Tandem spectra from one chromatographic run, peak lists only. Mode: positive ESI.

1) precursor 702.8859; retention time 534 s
226.9512 100
216.9235 28
158.9630 24
502.8016 16
430.9279 13
175.9610 12
362.9255 11
490.7984 11
288.9954 11
700.4460 11
427.8790 11
610.9346 11
200.9513 10
681.4256 10
445.0120 10
534.8561 10
247.1276 9
466.1221 9

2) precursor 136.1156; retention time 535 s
121.0891 100
120.0795 88
136.1122 57
134.0984 29
106.0634 25
118.0678 12
93.0680 10
105.0688 10
107.0651 10
122.0903 9
124.0779 9
91.0523 9
108.0822 8
104.0512 7

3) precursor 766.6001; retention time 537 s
184.0750 100
226.9494 32
430.9063 15
497.4346 14
421.9106 13
474.9507 12
763.5048 12
764.5334 12
158.9586 12
237.1472 11
362.9342 11
185.0827 11
331.2305 11
404.9202 11
200.1144 10
200.9543 10
648.5070 10
270.9756 9

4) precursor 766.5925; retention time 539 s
184.0723 100
226.9520 36
124.9971 20
362.9277 18
257.2401 13
386.1907 12
582.8900 12
121.1007 12
200.9566 12
509.2610 12
257.1996 12
751.4911 11
565.7681 11
389.2669 11
439.3409 11
373.1884 10
490.8109 10
259.2069 10

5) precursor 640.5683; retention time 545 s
638.5406 100
297.2033 60
151.1452 50
177.1602 46
518.4907 44
369.1967 30
129.9855 29
365.2572 28
500.4664 27
158.9657 27
285.2704 27
297.9991 27
298.2121 26
301.8899 26
214.1904 25
195.1845 24
216.9253 24
395.9111 24

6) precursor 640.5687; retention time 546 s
297.2043 100
638.5340 49
267.2673 33
518.4883 30
262.2520 30
298.2098 28
144.1003 28
226.9438 23
311.1324 19
285.2806 19
125.1345 18
95.0864 18
152.1468 18
195.1727 17
151.1445 16
137.1350 16
228.9519 16
637.8626 16

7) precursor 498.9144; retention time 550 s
158.9642 100
226.9500 41
496.3344 19
123.0404 19
224.0952 18
450.1490 18
163.0749 18
178.1671 17
363.2906 16
237.1074 15
258.8904 15
124.0469 14
216.9229 14
267.9081 14
294.9432 14
160.9672 14
385.2339 13
321.1236 12

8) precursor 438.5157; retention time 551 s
140.9583 100
181.0549 89
267.1161 88
232.8872 79
311.1581 74
242.2797 70
224.8726 68
241.0329 65
330.9757 64
175.0403 61
280.1185 56
436.0509 47
323.1047 42
270.3175 35

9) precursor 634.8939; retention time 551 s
226.9500 100
173.1261 25
331.2247 25
158.9628 25
227.9605 22
178.1611 19
541.0397 18
265.1907 16
359.2435 16
301.2058 16
243.1726 16
294.9364 16
491.8423 16
151.1474 15
215.1377 15
107.9107 15
239.9712 15
145.0636 14

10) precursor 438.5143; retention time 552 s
242.2810 100
214.2495 65
355.1532 45
241.2678 44
303.9025 40
186.2209 38
226.9516 36
371.1377 36
141.9714 35
237.0789 34
315.1271 32
243.2875 30
360.8505 28
301.1057 28
304.1107 28
347.8550 23
381.1847 23
307.1271 22

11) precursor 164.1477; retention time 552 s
135.1038 100
134.0949 54
120.0814 28
149.1194 28
148.1091 28
91.0531 14
147.0842 14
106.0601 13
135.1408 12
116.9794 12
160.0917 11
124.0841 10
133.0735 10
122.0265 10
136.1030 10
121.0890 9
133.9612 9
137.1052 9

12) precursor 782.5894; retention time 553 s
184.0720 100
765.5649 38
185.0724 25
779.4987 22
270.9778 22
764.5522 22
294.9361 21
351.1440 20
336.9293 19
226.9503 19
780.5609 17
569.4182 15
362.9251 14
554.8430 14
186.0701 14
730.4818 14
780.6053 14
378.9067 13

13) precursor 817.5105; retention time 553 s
200.9551 100
613.4603 80
173.1422 68
337.0652 67
329.1397 66
393.0063 66
226.9518 65
543.2894 64
345.1662 63
655.4474 63
815.6950 60
545.8800 56
362.9146 55
243.0894 52
581.3106 51
591.4163 51
640.8253 51
748.5157 51

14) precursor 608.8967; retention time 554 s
200.9495 100
226.9491 22
307.2324 16
271.1102 13
383.0841 13
135.0063 13
230.9269 13
431.2776 13
336.9250 12
221.0308 12
407.2737 12
528.7197 11
249.1715 11
335.2080 11
149.1359 11
365.1245 11
203.0272 10
253.1360 10

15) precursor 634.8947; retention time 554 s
226.9541 100
362.9220 37
158.9631 29
294.9389 25
263.1290 22
231.2203 20
302.1536 20
130.0742 18
227.9525 17
123.1175 16
561.3134 16
159.1089 16
542.4168 16
123.0402 15
166.1284 15
215.1791 15
299.0103 15
377.2790 14

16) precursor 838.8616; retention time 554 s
226.9515 100
362.9308 50
430.9131 42
566.8986 32
498.9006 31
284.9160 19
556.8571 19
505.8763 17
200.9539 16
702.8705 16
244.9797 15
378.8965 15
505.2184 15
630.8139 15
713.7551 15
499.9003 15
456.8445 14
507.0855 14

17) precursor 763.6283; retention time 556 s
393.2966 100
394.3011 28
184.0715 18
395.3062 3
158.9587 3

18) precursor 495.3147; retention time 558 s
158.9608 100
226.9490 80
112.9567 37
216.9361 35
90.9788 34
295.1429 34
479.1900 34
273.9368 33
456.3616 33
284.2867 32
269.1325 31
242.9082 30
282.8791 29
347.1788 29
382.3151 29
199.9723 28
290.7896 28
390.8531 28

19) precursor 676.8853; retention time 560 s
200.9514 100
336.9241 33
226.9489 24
393.2950 18
273.1897 15
265.9606 14
379.9355 14
304.1932 13
387.9079 13
673.4316 13
270.9752 12
316.1092 12
173.1178 11
279.1959 11
463.8879 11
615.4651 11
221.1126 11
276.9757 11

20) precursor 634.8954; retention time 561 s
226.9504 100
362.9321 29
158.9635 27
244.9692 18
294.9392 18
187.1427 15
197.1457 14
201.1635 14
159.9729 14
216.9234 14
277.1347 14
203.1766 13
633.3710 13
237.1611 13
281.1747 13
109.0963 13
362.3293 13
169.1035 12

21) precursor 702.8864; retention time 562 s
226.9510 100
294.9440 45
362.9218 43
379.9149 16
398.1747 15
467.3156 15
555.4755 14
427.8938 13
430.9267 12
582.8741 12
158.9645 12
430.9029 11
268.9470 11
363.9323 11
280.8916 11
491.4140 11
438.4885 10
559.8510 10

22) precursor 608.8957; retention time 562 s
200.9525 100
250.0826 16
216.9249 15
177.0894 15
275.1839 14
320.8690 14
545.4228 14
248.1194 14
447.8908 14
201.9476 13
300.1978 13
249.1676 13
605.4255 12
129.9875 12
252.8840 12
268.9568 12
310.9368 12
336.9303 12

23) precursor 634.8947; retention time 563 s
226.9509 100
158.9644 45
294.9437 34
362.9241 29
225.0636 19
491.2908 19
303.1535 18
175.1193 18
517.8154 17
323.2192 17
456.8221 15
366.9207 14
477.3677 13
157.0866 13
294.8840 12
296.9415 12
329.2437 12
228.9587 12

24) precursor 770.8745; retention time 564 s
184.0705 100
226.9513 72
185.0766 34
158.9629 27
294.9384 26
124.9969 25
430.9128 22
152.9782 22
471.3643 22
541.3036 18
415.2679 18
457.0731 18
228.9527 17
327.9053 16
372.8995 16
566.9062 16
394.3005 16
498.9117 16

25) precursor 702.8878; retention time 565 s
226.9497 100
294.9357 44
362.9257 32
243.9492 19
699.4700 18
158.9660 18
434.8881 15
634.8829 15
615.8619 14
524.3757 14
298.8824 13
193.0847 13
443.3204 13
428.2854 13
518.9438 13
591.8701 13
199.1520 12
378.1368 12

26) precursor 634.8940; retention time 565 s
226.9512 100
158.9641 25
362.9263 13
393.3000 8
378.9203 8
200.9422 7
351.1888 7
531.4679 7
443.2953 7
527.2416 7
216.9221 6
227.9571 6
440.8850 6
152.1474 6
481.2107 6
243.9461 6
362.9934 6
566.8803 6

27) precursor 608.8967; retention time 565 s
200.9532 100
226.9966 20
226.9555 19
266.9340 18
336.9315 18
158.9626 18
250.8923 18
201.9547 17
293.2255 17
602.6577 17
472.9083 16
148.9340 16
460.2700 15
321.2330 15
407.7991 14
447.9081 14
271.0893 13
336.7489 13

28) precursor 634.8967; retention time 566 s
226.9512 100
158.9605 22
362.8560 9
294.9354 9
501.2305 8
308.9084 8
495.8759 8
275.1610 8
158.0159 7
438.5188 7
628.8347 7
295.1302 7
200.9507 7
347.0908 7
631.5075 7
559.3994 7
617.7944 7
362.9441 7

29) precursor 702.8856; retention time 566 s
226.9512 100
362.9251 44
227.9553 25
430.9158 22
242.9306 16
200.9496 15
363.9326 14
295.9341 14
364.8879 13
158.9652 13
417.2616 13
430.8345 13
498.9144 13
670.4236 13
299.1645 12
481.1670 12
259.9151 12
252.1358 11

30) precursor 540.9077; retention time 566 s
200.9511 100
354.1638 18
117.0913 16
135.0113 16
230.9989 14
385.8304 14
510.3566 14
481.2630 13
507.7971 13
444.0833 13
538.8109 13
214.9977 12
226.9515 12
497.4105 12
336.9914 12
162.0517 11
134.9951 11
393.3054 10

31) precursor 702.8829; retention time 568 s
226.9507 100
362.9229 29
158.9634 25
158.8300 19
430.9099 19
200.9517 17
90.9752 16
249.1866 15
292.1529 13
294.9423 13
517.2087 13
570.9102 13
701.3290 13
227.9610 12
449.9150 12
262.1143 12
701.3765 12
292.9120 11

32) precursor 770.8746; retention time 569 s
184.0754 100
362.9270 84
226.9510 72
430.9168 38
158.9622 34
413.2623 33
498.8945 24
482.3905 21
399.2482 19
456.8311 19
767.5699 18
150.1314 18
612.8729 17
104.1078 17
294.9341 17
434.9009 15
226.8798 15
455.8745 15

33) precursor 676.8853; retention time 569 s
200.9524 100
336.9243 51
672.7398 21
646.9044 21
337.8544 20
438.3025 20
158.9605 19
550.4316 17
226.9557 17
134.9998 17
266.9634 16
294.9415 16
353.2395 16
615.3635 16
243.9411 15
265.9612 15
438.5328 15
268.9513 15

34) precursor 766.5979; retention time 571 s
184.0708 100
226.9502 64
294.9305 23
362.9233 22
624.8519 22
430.9095 19
207.1159 18
200.9417 17
185.0680 17
158.9626 17
603.4528 16
561.3626 15
166.0558 14
498.9083 14
430.9449 13
336.9305 13
295.1158 12
288.9262 12

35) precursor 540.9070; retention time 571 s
200.9498 100
521.1982 19
508.3252 18
123.0462 18
200.9925 18
135.0028 17
181.0866 17
282.3540 16
342.8908 15
224.1206 15
283.3079 14
269.0608 14
201.9597 13
461.2385 13
129.9850 12
226.9490 12
309.1736 12
411.1366 12

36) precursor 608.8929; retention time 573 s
200.9524 100
336.9300 29
226.9506 25
606.2885 18
135.0011 17
265.9609 17
605.4246 16
250.9523 15
242.9339 15
325.2513 15
404.9228 15
432.7866 15
243.9461 15
441.1401 14
473.2894 14
268.9577 14
158.9606 13
606.3839 13

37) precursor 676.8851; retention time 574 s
200.9517 100
336.9276 30
226.9524 29
362.2129 18
605.4067 16
330.8926 16
407.9279 15
472.9041 14
391.1495 14
514.5060 14
265.9560 13
268.9398 13
606.8914 13
280.8953 13
533.4703 13
270.9742 13
599.8519 13
616.4548 13

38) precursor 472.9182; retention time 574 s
200.9513 100
132.9886 27
270.9976 22
201.0044 19
172.1194 18
471.2101 18
123.0378 17
367.1840 17
407.2769 17
405.3273 17
439.2861 17
156.9870 16
226.9522 15
270.9749 15
197.0820 15
471.3312 14
265.9563 13
403.2066 11

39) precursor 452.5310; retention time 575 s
244.2694 100
123.1106 88
256.2990 85
341.2646 82
449.3327 79
182.8940 70
406.3936 67
413.2588 64
450.3964 60
281.1420 58
158.9606 57
125.0147 54
320.0818 52
378.2335 46
337.7956 42
365.2225 37

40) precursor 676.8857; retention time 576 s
200.9514 100
336.9276 26
158.9640 25
258.9723 21
378.9106 21
395.9021 16
582.8017 15
270.9773 15
229.1090 14
320.8510 14
659.3638 14
328.9003 12
599.5242 12
673.3165 12
310.9295 11
424.8321 11
266.9726 11
404.9148 11

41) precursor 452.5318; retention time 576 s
217.1124 100
385.1811 93
259.1293 84
279.1563 72
383.1372 71
254.2350 69
209.0798 63
228.2603 63
268.1184 61
450.2522 60
230.9986 58
290.1422 57
413.2461 57
226.8763 52
246.9138 51
279.0732 51
325.1645 51
315.1125 49

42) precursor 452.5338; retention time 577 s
339.1580 100
413.2513 100
450.7434 98
186.9074 97
279.1271 97
345.1548 85
204.9058 81
259.1011 81
418.2343 81
228.2639 79
170.9987 76
172.1326 74
378.4043 69
386.2414 69
395.1828 68
158.9620 66
348.2119 66
259.0659 65

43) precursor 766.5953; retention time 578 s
184.0733 100
226.9509 43
158.9645 25
362.9330 24
422.9338 20
430.9149 18
763.5332 17
294.9406 14
764.8781 14
185.0753 14
306.8938 13
564.8783 13
425.1327 13
447.0834 13
107.9625 12
624.8442 12
378.9310 12
243.9432 12

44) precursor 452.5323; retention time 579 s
222.1153 100
450.3642 71
237.1073 64
235.1287 63
343.1176 59
281.1664 58
150.1245 55
184.8863 55
158.9585 54
203.9189 54
276.1962 49
242.2774 48
301.1378 48
408.4558 48
352.8142 47
291.1513 46
312.1781 42
419.2574 37

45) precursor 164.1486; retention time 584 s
135.1031 100
134.0954 79
149.1192 40
164.1475 26
120.0815 18
136.1055 16
107.0721 10
148.1108 9
148.9776 9
120.0643 9
134.1708 9
106.0653 8
119.0723 8
117.0655 8
132.0675 8
109.0716 7
146.0962 7
147.1010 7

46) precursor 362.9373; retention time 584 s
158.9622 100
226.9525 59
250.1614 39
159.9632 32
185.0507 32
104.9664 30
102.0890 23
230.0652 22
255.1087 22
315.2401 22
240.0550 22
261.1872 21
303.1500 20
139.0391 19
242.0505 19
249.1520 19
238.9456 17
318.2401 16

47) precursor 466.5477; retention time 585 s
243.2886 100
226.9482 88
242.2764 63
319.7935 57
226.2115 57
107.9686 55
464.3061 54
329.2870 53
129.9853 45
197.9853 44
409.2028 43
329.2581 43
329.1750 40
128.9572 35
301.8451 35
386.3738 35
184.8910 34
240.2919 34

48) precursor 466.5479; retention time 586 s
226.9481 100
243.2880 91
329.2480 76
263.1308 70
282.8403 67
263.0566 66
107.9668 63
242.2963 63
395.2188 63
193.1183 60
327.2000 60
197.9717 57
464.5161 56
158.9646 55
315.1878 53
464.2845 53
458.7734 49
460.4587 49

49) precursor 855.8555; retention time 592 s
226.9497 100
788.5480 37
446.8969 34
582.8600 31
404.9024 30
516.9304 30
200.9523 25
336.9218 24
466.5302 24
447.8976 23
788.5756 22
227.9600 22
515.8817 22
242.9309 21
379.9305 21
844.8287 20
430.9163 20
582.9032 20

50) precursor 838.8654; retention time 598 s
430.9147 100
362.9267 87
226.9495 67
498.8980 35
431.9268 20
467.5276 19
566.8798 16
671.3718 15
310.9140 15
221.7439 15
578.8645 15
227.9449 14
200.9534 13
439.1606 13
590.0265 13
207.1020 13
430.8549 13
158.9626 13

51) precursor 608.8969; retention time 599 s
336.9249 100
200.9517 55
472.9064 47
226.9530 37
404.9124 28
158.9654 22
260.1814 15
448.9008 14
201.9550 14
268.9352 12
265.9885 12
270.9880 12
517.4622 12
320.8655 11
337.9288 11
156.9819 11
469.9308 10
607.2789 10

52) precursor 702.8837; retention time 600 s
226.9536 100
158.9647 18
430.9138 18
294.9383 18
362.9258 18
466.5399 8
129.9837 8
393.2955 6
367.0827 6
556.8868 6
242.9319 5
270.9890 5
517.4567 5
701.3728 5
200.9501 5
227.9492 5
478.8540 5
700.4896 5

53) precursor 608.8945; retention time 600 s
200.9523 100
226.9538 38
336.9205 23
158.9631 22
242.9209 16
162.9429 16
255.2380 15
107.9650 15
270.9744 14
309.1269 14
312.2524 13
201.9601 13
268.9450 12
606.4186 12
202.9512 12
269.9417 12
271.9826 12
556.8210 12

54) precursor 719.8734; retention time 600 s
226.9513 100
310.9193 28
379.9177 27
242.9226 24
158.9647 19
311.9290 19
200.9563 17
311.0088 15
381.8669 15
289.1517 14
243.9369 13
326.9131 13
320.8530 13
684.9591 13
239.9601 12
179.0690 12
531.8559 12
159.9615 11

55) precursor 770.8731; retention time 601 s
226.9514 100
362.9247 51
158.9636 26
294.9416 21
430.9199 19
363.9381 13
184.0758 12
413.2724 9
227.9557 9
408.2467 8
746.8460 8
422.8961 7
491.2882 7
563.8442 7
569.8713 7
676.8464 7
216.9208 7
135.0025 7

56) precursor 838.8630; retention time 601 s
362.9297 100
226.9524 95
430.9127 51
294.9442 43
498.9034 33
406.9650 19
431.9233 18
614.8519 17
160.9697 16
227.2012 16
545.4251 15
198.9673 14
432.9163 14
271.1098 14
499.8920 14
634.9051 14
777.7803 14
566.8253 13

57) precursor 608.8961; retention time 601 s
200.9525 100
336.9230 33
226.9522 20
158.9651 19
607.3787 16
326.8478 10
135.0012 10
216.9239 10
371.1581 10
267.9568 10
390.8831 9
265.9654 9
282.1383 9
421.2934 9
381.2016 9
552.4332 9
159.9663 9
229.2788 9

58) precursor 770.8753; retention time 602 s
362.9301 100
430.9141 65
226.9512 63
498.9056 60
566.8849 47
634.8849 18
394.8916 17
499.9029 17
158.9651 17
510.8718 16
159.9666 16
265.9599 14
500.9155 14
768.7277 14
714.5707 14
486.3564 13
401.9426 13
336.9309 13

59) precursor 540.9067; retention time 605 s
200.9515 100
139.0418 17
299.6991 16
294.8540 15
499.4556 15
347.1807 13
230.9239 13
315.1915 12
336.9374 12
158.9665 12
197.9746 12
211.2011 11
174.9565 11
259.9350 11
134.9966 11
539.2789 11
172.9773 10
199.0065 10

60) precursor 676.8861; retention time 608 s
336.9260 100
404.9138 66
226.9519 45
200.9533 39
158.9624 27
268.9404 22
490.6842 17
472.9026 16
195.0956 16
243.9411 15
265.9709 15
674.5446 15
470.3643 15
556.8345 14
507.2835 14
609.8780 14
239.9721 14
540.8967 14

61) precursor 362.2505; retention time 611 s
158.9660 100
230.0631 31
226.9502 27
133.1031 19
307.2209 18
215.0966 17
90.9741 17
232.0706 15
324.3648 15
360.3662 14
269.3092 13
195.1057 13
179.1451 12
249.1046 10
231.1257 8
358.8830 7
229.9020 6

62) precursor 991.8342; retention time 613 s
226.9490 100
447.9074 40
583.8764 35
430.9030 26
200.9584 24
362.9200 23
376.1836 21
228.9673 21
515.8004 21
566.9039 21
582.8677 20
650.8497 19
514.8934 19
634.8856 19
158.9637 18
515.8875 18
310.9289 18
472.8893 18

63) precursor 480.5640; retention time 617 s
107.9710 100
413.1669 93
413.2599 93
310.0646 86
233.1126 78
478.2217 77
137.0543 74
270.3106 71
230.9270 68
225.1299 62
277.1461 62
417.3075 62
301.1350 61
478.2913 61
371.1693 58
208.9455 57
242.2828 57
295.1446 54

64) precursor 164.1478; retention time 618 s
135.1044 100
134.0964 72
149.1208 27
136.1085 19
150.1258 15
121.0853 11
120.0801 9
108.0839 7
106.0646 7
107.0692 7
149.0826 7
133.0831 7
122.0929 6
144.0806 6
105.0687 6
148.1112 6
93.0680 6
104.0451 6

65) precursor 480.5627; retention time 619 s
349.8734 100
186.9697 97
158.9685 91
200.9539 87
334.2605 87
190.9199 85
414.2749 84
307.1515 82
343.1288 78
352.1777 78
441.2928 78
298.1945 73
476.4854 70
345.1395 67
178.0389 66
478.5373 64
253.1259 63
280.8818 61

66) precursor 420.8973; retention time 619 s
216.9222 100
158.9619 21
354.2536 14
129.9853 13
226.9515 12
304.3119 12
419.2642 12
307.2177 11
305.1596 11
358.7326 11
209.0542 10
286.9479 10
149.0165 10
353.2691 10
419.1907 9
361.2285 9
418.4130 8
323.1870 7

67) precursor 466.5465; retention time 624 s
464.7103 100
147.1004 94
464.4014 88
158.9604 82
226.9415 78
129.9825 74
123.0835 72
265.9614 71
333.2010 69
192.9290 65
284.8032 65
221.9615 64
464.2385 64
237.1115 62
411.8421 58
391.2578 56
353.2526 50
427.2749 44

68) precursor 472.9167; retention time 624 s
200.9504 100
158.9653 29
268.9329 19
330.8764 19
471.3214 18
209.0820 17
252.8747 17
270.9733 17
336.9261 17
471.2654 16
249.1603 16
226.9501 15
266.9652 15
386.2743 15
134.9968 15
181.0782 15
202.9833 15
293.1321 14

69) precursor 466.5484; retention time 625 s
242.2815 100
129.9863 83
226.9559 78
189.0240 60
331.2429 60
158.9667 54
261.1255 54
184.0661 53
271.3114 53
295.1431 53
303.8809 53
197.9848 51
160.9713 49
322.8607 48
373.2023 48
270.3125 46
336.1836 45
214.2478 44

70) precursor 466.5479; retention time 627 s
158.9638 100
464.3307 72
164.0848 71
385.1855 59
251.1224 55
163.0005 54
214.2396 48
331.1894 48
226.9451 47
434.2616 47
400.3860 46
464.2406 46
165.0882 45
123.0443 44
319.1279 44
459.1817 43
277.1486 40
329.1678 39

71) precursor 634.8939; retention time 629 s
226.9509 100
158.9612 21
227.9519 11
362.9212 11
294.9366 9
369.9233 7
228.9528 7
159.9708 7
90.9772 6
303.1155 6
362.9288 6
366.8980 6
230.9325 6
405.2832 6
242.9524 6
610.8345 5
422.3629 5
479.8670 5

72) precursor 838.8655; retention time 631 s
430.9125 100
226.9540 97
362.9262 90
294.9388 88
158.9691 38
498.8997 25
431.0136 21
499.9053 19
566.9128 16
677.8512 16
456.8408 16
619.3804 16
242.9253 15
336.9158 15
550.8953 15
362.7975 15
364.9386 15
616.7482 15

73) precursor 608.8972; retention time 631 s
200.9524 100
336.9244 31
158.9646 16
265.9598 13
226.9503 13
268.9351 12
402.9601 9
339.1624 9
450.8247 9
132.9821 9
576.3699 9
223.0833 9
397.2198 9
606.5696 8
198.9533 8
394.2822 8
456.8408 7
131.0134 7

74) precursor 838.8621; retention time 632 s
430.9149 100
362.9263 96
226.9486 76
566.8845 36
498.9098 29
158.9653 20
363.9231 20
294.9370 18
553.4299 14
431.9278 14
243.9398 12
239.1003 12
767.5074 12
295.9454 11
184.0618 11
200.9570 11
328.8947 10
216.9316 10

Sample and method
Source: Acropora yongei
Acquired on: maXis
Study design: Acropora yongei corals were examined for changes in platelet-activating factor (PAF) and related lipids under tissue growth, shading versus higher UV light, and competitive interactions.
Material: coral tissue extract
Method: C18 UPLC, positive ESI, maXis Q-TOF
Extract: 70% methanol
Data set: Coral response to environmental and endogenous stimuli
